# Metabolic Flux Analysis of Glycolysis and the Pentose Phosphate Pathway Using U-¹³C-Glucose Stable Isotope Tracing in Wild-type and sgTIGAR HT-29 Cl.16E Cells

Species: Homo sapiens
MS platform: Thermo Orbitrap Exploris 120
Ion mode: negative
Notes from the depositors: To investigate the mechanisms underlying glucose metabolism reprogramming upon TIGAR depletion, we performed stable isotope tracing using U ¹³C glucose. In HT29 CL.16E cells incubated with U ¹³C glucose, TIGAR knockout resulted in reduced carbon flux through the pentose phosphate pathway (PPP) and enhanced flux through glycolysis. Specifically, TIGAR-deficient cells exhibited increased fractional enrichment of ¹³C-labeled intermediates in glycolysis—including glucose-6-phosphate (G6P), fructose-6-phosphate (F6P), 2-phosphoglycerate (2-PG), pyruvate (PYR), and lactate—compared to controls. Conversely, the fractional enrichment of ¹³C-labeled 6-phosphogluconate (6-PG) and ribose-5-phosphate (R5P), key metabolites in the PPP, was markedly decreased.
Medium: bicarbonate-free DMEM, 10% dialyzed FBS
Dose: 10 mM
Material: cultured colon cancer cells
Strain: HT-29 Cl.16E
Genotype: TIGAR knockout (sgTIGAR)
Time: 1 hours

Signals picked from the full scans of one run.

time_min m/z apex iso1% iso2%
4.30 985.5100 7.6e5 - -
4.30 977.0212 7.0e5 - -
4.30 96.7570 6.2e5 - -
4.30 141.1307 5.3e5 - -
4.30 108.0125 2.0e6 - -
4.30 354.0216 1.3e6 - -
4.30 272.0187 4.4e5 - -
4.30 198.9755 4.4e5 - -
4.31 436.0248 1.7e6 - -
4.31 518.0275 1.7e6 - -
4.31 70.4491 1.4e6 - -
4.31 79.5606 1.3e6 - -
4.31 485.0032 1.3e6 - -
4.31 97.7837 4.0e5 - -
4.31 600.0311 1.9e6 - -
4.31 764.0370 1.8e6 - -
4.31 190.0155 1.7e6 - -
4.31 973.5292 1.6e6 - -
4.31 141.0097 5.4e5 - -
4.31 117.2580 4.6e5 - -
4.32 740.0028 1.4e6 - -
4.32 209.0043 6.2e5 - -
4.32 633.0621 8.1e5 - -
4.32 895.0185 8.0e5 - -
4.33 492.9903 1.8e6 - -
4.33 305.0384 6.4e5 - -
4.33 990.0233 5.8e5 - -
4.33 780.5027 5.0e5 - -
4.33 865.0284 4.9e5 - -
4.33 472.0035 5.1e5 - -
4.33 178.7610 3.5e5 - -
4.34 903.5076 5.1e5 - -
4.34 241.0929 7.7e5 - -
4.34 365.0314 6.2e5 - -
4.34 201.0575 4.5e5 - -
4.34 856.0779 4.0e5 - -
4.34 891.5267 7.3e5 - -
4.34 850.5244 7.2e5 - -
4.34 974.0306 5.3e5 - -
4.34 1026.5117 5.3e5 - -
4.35 904.0086 1.6e6 20 -
4.35 305.0139 1.6e6 - -
4.35 986.0116 1.5e6 26 -
4.35 345.0155 1.3e6 - -
4.35 813.0153 1.2e6 - -
4.35 650.0124 8.0e5 - -
4.35 610.9881 5.5e5 - -
4.35 320.9970 3.1e5 - -
4.35 259.0910 2.8e5 - -
4.36 410.9872 1.5e6 - -
4.36 99.0063 5.9e5 - -
4.36 124.0074 4.1e5 - -
4.36 225.9945 6.6e5 - -
4.36 328.9844 4.4e5 - -
4.36 823.0077 3.6e5 - -
4.36 76.2560 3.5e5 - -
4.37 427.0187 1.3e6 - -
4.37 780.0009 6.9e5 - -
4.37 198.9755 4.0e5 - -
4.37 509.0216 1.5e6 19 -
4.37 1026.0101 8.4e5 51 -
4.37 447.0348 7.4e5 - -
4.37 91.2231 2.0e5 - -
4.38 423.1120 9.2e5 - -
4.38 944.0069 9.1e5 81 -
4.38 403.0000 7.0e5 - -
4.38 263.0125 5.8e5 - -
4.38 223.0128 5.5e5 - -
4.38 862.5055 5.4e5 - -
4.38 1015.0321 5.4e5 - -
4.38 575.9968 4.3e5 - -
4.38 141.1302 3.1e5 - -
4.38 120.0316 2.7e5 - -
4.38 528.9845 2.1e5 - -
4.38 574.0539 7.5e5 - -
4.38 306.0204 1.9e5 - -
4.38 697.9970 2.7e5 - -
4.39 1037.9907 5.9e5 - -
4.39 305.0790 2.5e5 - -
4.39 305.0125 5.2e5 - -
4.39 783.0260 2.9e5 - -
4.39 231.0487 2.9e5 - -
4.39 411.9909 2.7e5 - -
4.40 862.0040 8.6e5 - -
4.40 996.9890 5.8e5 - -
4.40 636.0098 4.4e5 - -
4.40 149.0455 3.4e5 - -
4.40 641.0906 2.4e5 - -
4.40 741.0045 2.4e5 - -
4.40 914.9863 6.1e5 59 -
4.40 116.0717 3.4e5 - -
4.40 529.0380 3.3e5 - -
4.41 141.0139 7.9e5 - -
4.41 179.0561 3.7e5 - -
4.41 328.0450 2.7e5 - -
4.41 840.9701 2.0e5 - -
4.41 791.9818 6.7e5 - -
4.41 873.9846 6.7e5 - -
4.41 1000.9824 2.2e5 - -
4.42 201.0255 1.2e6 - -
4.42 832.9832 7.7e5 - -
4.42 1008.9695 6.8e5 - -
4.42 410.0479 6.0e5 - -
4.42 820.0633 4.3e5 - -
4.42 967.9679 3.9e5 - -
4.42 1009.4714 3.7e5 - -
4.42 803.9623 3.1e5 - -
4.42 611.0407 2.3e5 - -
4.42 902.0661 2.1e5 - -
4.42 963.9744 2.1e5 - -
4.42 738.0600 5.6e5 - -
4.42 955.9879 4.2e5 81 -
4.42 975.9545 2.4e5 - -
4.42 828.9900 2.3e5 - -
4.42 882.0174 2.0e5 - -
4.42 246.9812 1.9e5 - -
4.43 656.0570 5.4e5 - -
4.43 718.0131 3.5e5 - -
4.43 800.0157 2.2e5 - -
4.43 492.0510 8.5e5 17 -
4.43 977.0211 4.5e5 - -
4.43 833.4849 4.1e5 - -
4.43 920.5476 2.5e5 - -
4.43 203.0232 2.3e5 - -
4.43 100.0404 2.2e5 - -
4.43 143.9914 1.3e6 - -
4.43 554.0069 7.0e5 - -
4.43 926.9669 6.9e5 23 -
4.43 918.9793 2.9e5 - -
4.43 922.9731 2.3e5 - -
4.43 1020.9500 2.3e5 - -
4.43 874.9872 1.9e5 - -
4.43 856.9442 1.9e5 - -
4.43 881.9717 1.9e5 - -
4.44 844.9638 5.5e5 - -
4.44 217.0030 5.2e5 - -
4.44 750.9802 5.1e5 47 -
4.44 307.9975 5.4e5 - -
4.44 885.9653 4.0e5 - -
4.44 590.9675 2.3e5 - -
4.44 194.9887 1.9e5 - -
4.45 709.9785 3.9e5 45 -
4.45 112.9856 2.5e5 - -
4.45 141.0205 9.4e5 - -
4.45 390.0006 7.7e5 - -
4.45 116.9725 6.8e5 - -
4.45 672.9703 3.8e5 - -
4.45 840.9702 2.3e5 - -
4.45 680.9576 1.9e5 - -
4.45 910.9914 1.9e5 - -
4.46 119.0170 7.5e5 - -
4.46 927.4684 1.9e5 - -
4.47 141.0212 5.1e5 - -
4.47 249.0163 4.7e5 - -
4.47 754.9736 3.5e5 - -
4.47 860.9952 2.8e5 - -
4.47 799.9690 2.5e5 - -
4.47 897.9460 2.5e5 - -
4.47 938.9474 2.4e5 - -
4.47 143.9914 1.7e6 - -
4.47 164.0387 1.6e6 - -
4.47 762.9609 3.6e5 34 -
4.48 836.9766 3.0e5 - -
4.48 1032.9311 2.2e5 - -
4.48 203.1037 2.0e5 - -
4.48 119.0170 9.3e5 - -
4.48 778.9923 3.3e5 - -
4.49 161.0455 2.5e5 - -
4.49 259.0912 2.4e5 - -
4.49 614.9863 2.1e5 - -
4.49 696.9889 3.1e5 - -
4.50 135.0299 3.8e5 - -
4.50 443.1407 2.7e5 - -
4.50 156.0278 8.7e5 - -
4.50 154.0622 6.4e5 - -
4.50 130.0874 4.4e5 - -
4.50 506.1364 2.4e5 - -
4.51 201.0711 7.3e5 - -
4.51 76.0310 3.3e5 - -
4.52 119.0170 1.1e6 4 -
4.52 402.0370 1.0e6 12 7
4.52 159.0023 8.6e5 - -
4.52 484.0401 7.5e5 11 9
4.52 566.0432 6.7e5 14 -
4.52 648.0463 5.8e5 14 15
4.52 672.0074 4.9e5 14 -
4.52 754.0106 3.8e5 25 -
4.52 836.0139 3.6e5 23 -
4.52 730.0495 3.2e5 - -
4.52 590.0045 2.5e5 - -
4.52 320.0340 1.2e6 - -
4.52 76.0315 1.0e6 - -
4.52 769.0216 2.9e5 - -
4.52 127.0514 2.5e5 - -
4.52 221.0307 1.7e6 7 28
4.52 238.0309 6.0e5 12 -
4.52 130.0510 3.3e5 - -
4.52 185.0542 3.2e5 - -
4.52 687.0184 2.8e5 - -
4.52 173.0450 2.0e5 - -
4.52 745.0604 1.9e5 - -
4.53 196.9943 1.3e6 - -
4.53 215.0649 1.1e6 10 7
4.53 178.9837 7.0e5 - -
4.53 417.0480 5.9e5 - -
4.53 581.0540 3.8e5 18 20
4.53 663.0572 3.5e5 - -
4.53 83.0251 3.4e5 - -
4.53 678.0677 2.4e5 - -
4.53 85.0295 2.3e5 - -
4.53 292.0651 2.1e5 - -
4.53 92.0345 2.0e5 - -
4.53 605.0153 2.0e5 - -
4.53 784.0327 1.9e5 - -
4.53 159.0023 1.7e6 - -
4.53 172.9579 1.0e6 - -
4.53 89.0244 8.8e5 - -
4.53 170.0434 5.4e5 - -
4.53 499.0510 4.6e5 - -
4.53 335.0449 4.2e5 - -
4.53 124.0074 2.7e5 - -
4.53 404.1046 2.3e5 - -
4.53 298.1296 2.2e5 - -
4.53 261.0526 2.2e5 - -
4.53 215.0286 2.2e5 - -
4.53 256.9611 2.1e5 - -
4.53 253.0418 2.1e5 - -
4.53 514.0618 1.9e5 - -
4.53 596.0648 1.9e5 - -
4.54 203.0285 1.8e6 - -
4.54 201.0711 1.6e6 - -
4.54 154.9474 1.4e6 - -
4.54 146.0652 1.4e6 - -
4.54 280.0286 6.4e5 - -
4.54 251.0762 5.5e5 - -
4.54 179.0561 4.4e5 - -
4.54 251.0633 3.5e5 - -
4.54 155.0462 2.5e5 - -
4.54 232.9247 2.4e5 - -
4.54 78.9590 2.1e5 - -
4.54 220.0075 1.9e5 - -
4.54 135.0299 1.2e6 - -
4.54 177.0404 6.7e5 - -
4.54 85.0043 4.6e5 - -
4.54 152.9958 3.8e5 - -
4.54 129.0194 2.8e5 - -
4.54 176.0442 2.3e5 - -
4.55 128.0546 9.3e5 16 -
4.55 212.0288 7.5e5 - -
4.55 256.0914 6.9e5 - -
4.55 573.1153 3.7e5 20 -
4.55 293.0043 3.6e5 - -
4.55 257.0755 3.5e5 - -
4.55 488.0852 3.1e5 - -
4.55 428.0640 2.9e5 - -
4.55 570.0880 2.7e5 - -
4.55 406.0819 2.6e5 - -
4.55 510.0669 1.9e5 - -
4.55 487.1780 7.2e5 18 -
4.55 499.2183 6.6e5 - -
4.55 363.1020 6.5e5 - -
4.55 137.0357 5.6e5 - -
4.55 295.1023 3.8e5 - -
4.55 134.0473 3.8e5 - -
4.55 413.0942 3.7e5 - -
4.55 332.0898 3.6e5 - -
4.55 231.0368 3.6e5 - -
4.55 303.0810 3.2e5 - -
4.55 136.0517 2.9e5 - -
4.55 269.0878 2.6e5 - -
4.55 333.0917 2.5e5 - -
4.55 246.0133 1.9e5 - -
4.55 155.0592 1.9e5 - -
4.56 82.0298 3.5e5 - -
4.56 110.0724 2.0e5 - -
4.56 150.0172 1.9e5 - -
4.56 492.1300 1.9e5 - -
4.56 202.0788 1.7e6 16 -
4.56 203.0866 9.3e5 - -
4.56 379.0523 2.3e5 - -
4.56 89.0437 2.1e5 - -
4.57 203.0205 6.0e5 - -
4.57 112.0517 5.8e5 - -
4.57 168.9894 4.9e5 - -
4.57 357.0768 2.8e5 - -
4.57 149.0753 2.4e5 - -
4.57 395.1159 1.3e6 19 -
4.57 146.0590 1.1e6 - -
4.57 477.1191 9.2e5 22 -
4.57 813.2213 5.1e5 - -
4.57 335.0949 4.0e5 - -
4.57 985.3166 2.6e5 - -
4.57 101.0720 1.4e6 6 -
4.57 649.2151 1.4e6 26 10
4.57 563.1671 1.3e6 22 11
4.57 84.0455 1.1e6 - -
4.57 314.1102 1.0e6 - -
4.57 731.2182 9.1e5 31 13
4.57 817.2662 7.2e5 32 19
4.57 899.2691 5.0e5 31 -
4.57 158.9391 2.7e5 - -
4.57 503.1459 2.6e5 - -
4.57 98.0247 2.6e5 - -
4.57 895.2242 2.3e5 - -
4.57 72.0091 2.3e5 - -
4.57 317.1262 2.3e5 - -
4.57 99.0564 2.0e5 - -
4.58 125.0357 6.9e5 - -
4.58 671.1965 2.4e5 - -
4.58 753.2000 1.9e5 - -
4.58 645.1702 8.7e5 21 -
4.58 249.0468 6.3e5 - -
4.58 727.1735 5.9e5 22 -
4.58 329.0870 4.1e5 - -
4.58 585.1490 2.9e5 31 -
4.59 309.0681 6.2e5 - -
4.59 499.1010 4.7e5 - -
4.59 417.0979 3.1e5 - -
4.59 809.1766 3.0e5 34 -
4.59 749.1549 1.9e5 - -
4.59 559.1221 7.3e5 17 -
4.59 667.1522 2.4e5 44 -
4.59 205.0175 1.9e5 - -
4.60 146.9660 1.1e6 - -
4.60 641.1253 4.3e5 - -
4.60 723.1282 3.6e5 - -
4.60 112.9856 3.5e5 - -
4.60 581.1041 3.0e5 - -
4.60 391.0710 6.0e5 13 -
4.60 331.0500 4.6e5 - -
4.60 663.1072 1.9e5 - -
4.61 413.0530 7.7e5 12 -
4.61 495.0562 4.6e5 27 -
4.61 637.0803 3.2e5 - -
4.61 829.0924 2.1e5 - -
4.61 473.0740 4.4e5 - -
4.61 555.0772 4.0e5 32 -
4.61 577.0592 3.9e5 22 -
4.61 719.0834 2.5e5 - -
4.61 661.0418 1.9e5 - -
4.62 743.0449 2.6e5 - -
4.62 306.0265 2.3e5 - -
4.62 260.0234 2.1e5 - -
4.62 825.0477 1.9e5 - -
4.62 280.0286 2.0e5 - -
4.63 551.0324 6.1e5 16 -
4.63 143.9915 5.3e5 - -
4.63 427.0186 1.9e5 - -
4.63 223.0200 1.5e6 - -
4.63 387.0261 1.5e6 11 -
4.63 112.0517 4.3e5 - -
4.63 633.0354 4.2e5 19 -
4.63 116.9725 2.5e5 - -
4.63 821.0028 2.0e5 24 -
4.64 469.0292 7.8e5 14 -
4.64 410.9873 3.7e5 14 -
4.64 738.9999 3.2e5 23 -
4.64 492.9905 2.7e5 - -
4.64 116.9286 9.4e5 - -
4.64 143.9915 4.4e5 - -
4.64 656.9967 4.3e5 - -
4.64 574.9936 4.2e5 14 -
4.64 160.9355 2.6e5 - -
4.64 345.0155 2.2e5 - -
4.64 232.9247 1.9e5 - -
4.65 223.0200 1.4e6 8 -
4.65 509.0218 2.3e5 - -
4.65 194.9059 3.5e5 - -
4.66 74.0248 1.4e6 - -
4.66 154.9474 6.6e5 - -
4.66 203.0285 5.2e5 - -
4.66 172.9579 4.0e5 - -
4.66 645.0143 2.0e5 - -
4.66 832.0969 1.9e5 - -
4.66 102.0560 1.1e6 - -
4.66 322.1133 5.0e5 - -
4.66 563.0113 3.5e5 19 -
4.67 95.0251 7.7e5 8 -
4.67 137.0357 5.6e5 - -
4.67 72.0091 4.1e5 - -
4.67 481.0081 4.1e5 - -
4.67 170.0572 4.0e5 - -
4.67 93.0458 3.7e5 - -
4.67 234.9989 3.0e5 - -
4.67 176.0441 2.8e5 - -
4.67 110.0724 2.3e5 - -
4.67 644.1288 2.2e5 - -
4.67 331.1137 1.9e5 - -
4.67 89.0244 1.1e6 - -
4.67 75.0088 5.1e5 - -
4.67 562.1259 4.0e5 28 -
4.67 319.0913 3.7e5 - -
4.67 109.0408 3.5e5 - -
4.67 399.0050 3.1e5 - -
4.67 198.0132 3.0e5 - -
4.67 136.0517 2.5e5 - -
4.67 656.1077 1.9e5 - -
4.68 398.1197 1.7e6 17 4
4.68 171.0064 7.5e5 - -
4.68 152.9958 6.4e5 - -
